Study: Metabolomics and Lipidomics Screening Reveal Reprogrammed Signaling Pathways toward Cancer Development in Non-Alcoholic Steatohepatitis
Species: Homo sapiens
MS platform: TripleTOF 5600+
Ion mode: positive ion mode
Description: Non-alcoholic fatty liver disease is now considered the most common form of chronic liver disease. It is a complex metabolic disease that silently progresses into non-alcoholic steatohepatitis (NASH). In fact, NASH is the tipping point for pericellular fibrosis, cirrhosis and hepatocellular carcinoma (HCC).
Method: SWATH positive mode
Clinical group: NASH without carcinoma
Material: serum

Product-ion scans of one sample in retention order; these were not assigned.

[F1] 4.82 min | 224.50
strong (>30%): 220.183 205.158 203.054 149.024 126.068
medium (5-30%): 219.175 206.163 204.058 203.147 177.130 171.113 165.060 159.067 145.103 141.002 133.103 130.078 129.071 121.028 91.056 77.040 57.071

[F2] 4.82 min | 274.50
strong (>30%): 149.024
medium (5-30%): 264.092 258.111 255.132 230.139 221.019 205.088 203.053 150.027 148.050 126.064 125.001 104.108
weak (<5%): 271.195 259.124 236.995 210.110 201.047 184.072 121.028 86.096 57.071

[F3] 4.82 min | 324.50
strong (>30%): 316.135 280.095 203.052 176.065 149.018
medium (5-30%): 307.243 303.230 302.106 301.144 221.014 207.030 197.926 196.869 192.035 180.895 164.993 164.918 142.939 140.066 132.104 126.066 112.896

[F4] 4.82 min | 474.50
strong (>30%): 447.120 446.121 445.122 429.090 369.121 342.021 341.020 221.085 207.035
medium (5-30%): 462.147 459.168 448.117 431.087 430.090 370.125 343.020 324.985 295.107 281.058 280.093 208.028 147.069

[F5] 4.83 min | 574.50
strong (>30%): 452.933 438.861 396.776 371.112 370.126 355.066 308.860 297.083 296.069 280.092 223.083 222.082 221.084 219.027 208.019 207.022 176.069 114.893 112.896
medium (5-30%): 396.830 192.038 149.016

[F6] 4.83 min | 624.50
strong (>30%): 613.186 612.173 611.182 610.178 356.068 355.067
medium (5-30%): 615.189 614.174 401.966 400.982 371.093 357.065 322.823 285.010 283.049 281.049 280.087 267.996 266.995 256.815 222.083 221.087

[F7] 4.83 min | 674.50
strong (>30%): 542.751 431.078 430.093 429.087 355.083 295.097 219.028
medium (5-30%): 664.741 656.657 649.218 572.684 520.632 484.848 432.088 357.077 341.019 296.099 281.072 280.096 221.035 203.053 112.896

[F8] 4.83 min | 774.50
strong (>30%): 761.224 760.230 759.235 758.201 503.109 219.026 112.894
medium (5-30%): 763.628 762.239 753.849 692.752 504.112 496.941 465.858 429.100 428.132 302.901 282.050 221.032 220.033 204.071 203.055

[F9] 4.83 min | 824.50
strong (>30%): 816.711 815.751 814.630 812.386 794.856 723.791 712.456 708.436 612.893 578.541 490.030 435.822 356.064 355.072 296.072 219.027 203.056 114.892 112.895
medium (5-30%): 498.756 434.994 338.879

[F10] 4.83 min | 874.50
strong (>30%): 866.597 862.359 766.421 686.559 219.027 192.039 112.895
medium (5-30%): 870.382 858.337 853.747 842.322 835.928 772.975 734.433 688.629 681.724 430.098 383.126 296.064 203.053 180.968 114.893

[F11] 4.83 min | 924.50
strong (>30%): 922.004 219.027
medium (5-30%): 922.279 906.228 760.466 758.548 732.425 673.695 632.716 621.724 490.680 430.085 114.897 112.899
weak (<5%): 562.567

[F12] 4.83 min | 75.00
strong (>30%): 59.050
medium (5-30%): 70.065 69.046 65.038 61.039 61.028 60.045 55.055 53.039 53.000
weak (<5%): 73.062 60.079 58.069 51.021
